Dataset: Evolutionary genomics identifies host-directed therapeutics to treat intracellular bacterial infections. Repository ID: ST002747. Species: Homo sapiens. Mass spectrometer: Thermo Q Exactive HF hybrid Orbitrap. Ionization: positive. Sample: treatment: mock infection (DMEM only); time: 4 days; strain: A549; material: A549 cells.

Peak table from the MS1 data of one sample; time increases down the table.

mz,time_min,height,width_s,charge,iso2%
780.5914,6.88,1.0e7,9,1,-
813.2439,6.88,3.1e6,4,1,-
812.3495,6.88,2.2e6,8,1,-
1593.2663,6.88,1.5e6,5,-,-
820.2054,6.88,1.3e6,6,-,-
900.7874,6.88,1.1e6,4,-,-
851.6354,6.88,1.1e6,6,-,-
1569.2663,6.88,2.8e6,8,1,83
845.7193,6.88,9.6e5,5,-,-
837.6731,6.89,2.6e6,8,-,-
815.0000,6.89,2.2e6,6,1,-
788.0685,6.89,1.3e6,5,-,-
845.6108,6.89,8.9e5,4,-,-
1574.3321,6.90,2.8e6,3,1,-
832.6551,6.90,1.4e6,3,-,-
787.2584,6.90,1.0e6,3,-,-
946.7201,6.90,9.2e5,3,-,-
809.6508,6.90,5.4e6,4,1,17
812.6545,6.90,4.4e6,10,-,-
646.5977,6.90,2.5e6,4,1,-
1279.8614,6.90,1.3e6,4,-,-
611.5614,6.90,1.0e6,4,-,-
718.5388,6.90,9.5e5,13,-,-
636.5565,6.91,1.1e7,4,1,-
475.4147,6.91,1.0e7,3,-,-
531.4776,6.91,2.9e6,4,1,-
812.6155,6.91,1.5e6,6,-,-
855.6974,6.91,9.3e5,3,-,-
632.5980,6.92,1.3e6,3,-,-
618.5821,6.92,1.2e6,3,-,-
569.4332,6.92,1.0e6,3,-,-
794.6056,6.92,8.8e5,3,-,-
786.6379,6.93,7.0e6,7,-,-
733.5934,6.93,6.7e6,6,1,-
662.6074,6.93,2.6e6,4,1,-
636.5921,6.93,1.8e6,4,1,-
644.5975,6.93,1.1e6,3,1,-
840.6343,6.93,9.6e5,6,-,-
672.6150,6.93,8.6e5,3,-,-
778.5729,6.93,8.3e5,3,-,-
419.3520,6.94,3.8e6,3,1,-
476.4180,6.94,3.2e6,4,1,-
875.7039,6.94,2.0e6,6,-,-
825.6558,6.95,1.1e7,6,-,-
861.6823,6.95,1.8e6,5,1,-
838.6297,6.96,5.9e6,5,1,-
874.7000,6.96,3.8e6,6,-,-
1573.2363,6.96,1.1e6,5,1,63
875.6433,6.96,8.7e5,9,-,-
850.6684,6.97,7.2e6,6,1,-
782.6506,6.97,4.4e6,5,1,-
820.6563,6.97,4.0e6,5,1,-
763.6410,6.97,2.9e6,5,-,-
822.6401,6.97,2.2e6,5,-,-
813.7550,6.97,1.3e6,4,-,-
848.6598,6.97,1.3e6,3,-,-
864.6451,6.97,6.2e6,6,1,-
620.5962,6.97,1.4e6,5,1,-
789.6183,6.97,9.7e5,7,-,-
900.7171,6.98,3.4e6,8,1,-
1144.0081,6.98,9.2e5,3,1,-
638.6073,6.98,9.0e5,5,-,-
620.5618,6.99,2.8e6,3,1,-
944.7107,6.99,1.3e6,9,1,-
629.5506,7.00,9.7e6,4,1,-
591.4961,7.00,7.8e6,4,1,11
651.5319,7.00,3.0e6,5,1,-
551.5033,7.00,2.1e6,3,1,-
575.5013,7.00,1.9e6,5,1,-
607.4697,7.00,1.2e6,4,1,-
842.5692,7.00,1.1e6,8,-,-
387.2894,7.00,1.6e6,5,1,-
611.5400,7.00,1.3e6,5,-,-
823.6440,7.00,1.3e6,5,-,-
658.5778,7.00,1.2e6,5,-,-
1160.0013,7.00,1.0e6,3,1,38
817.6829,7.01,1.1e7,2,1,22
918.6946,7.01,7.9e6,6,1,21
788.6149,7.01,2.4e6,9,-,-
890.6606,7.01,2.3e6,10,-,-
596.5976,7.01,1.8e6,5,-,-
732.5538,7.01,1.7e6,21,-,-
1171.0255,7.01,1.3e6,7,1,-
538.5388,7.01,1.1e6,19,-,-
927.7357,7.01,8.4e5,9,-,-
1186.0183,7.02,3.9e6,3,1,27
1181.0632,7.02,1.2e6,3,1,-
631.5574,7.02,1.1e6,4,-,-
692.5225,7.02,9.9e5,15,-,-
794.6071,7.02,9.8e5,5,-,-
758.6031,7.02,7.2e6,11,1,8
633.4859,7.02,5.1e6,6,-,-
672.5915,7.02,3.5e6,5,1,18
301.7882,7.02,1.6e6,4,-,-
655.5657,7.02,1.2e6,6,1,-
798.6008,7.03,3.4e6,6,1,-
596.5332,7.03,1.2e6,4,-,-
697.6531,7.03,1.2e6,5,-,-
682.6346,7.03,1.1e6,11,-,-
361.2737,7.04,1.7e6,5,1,-
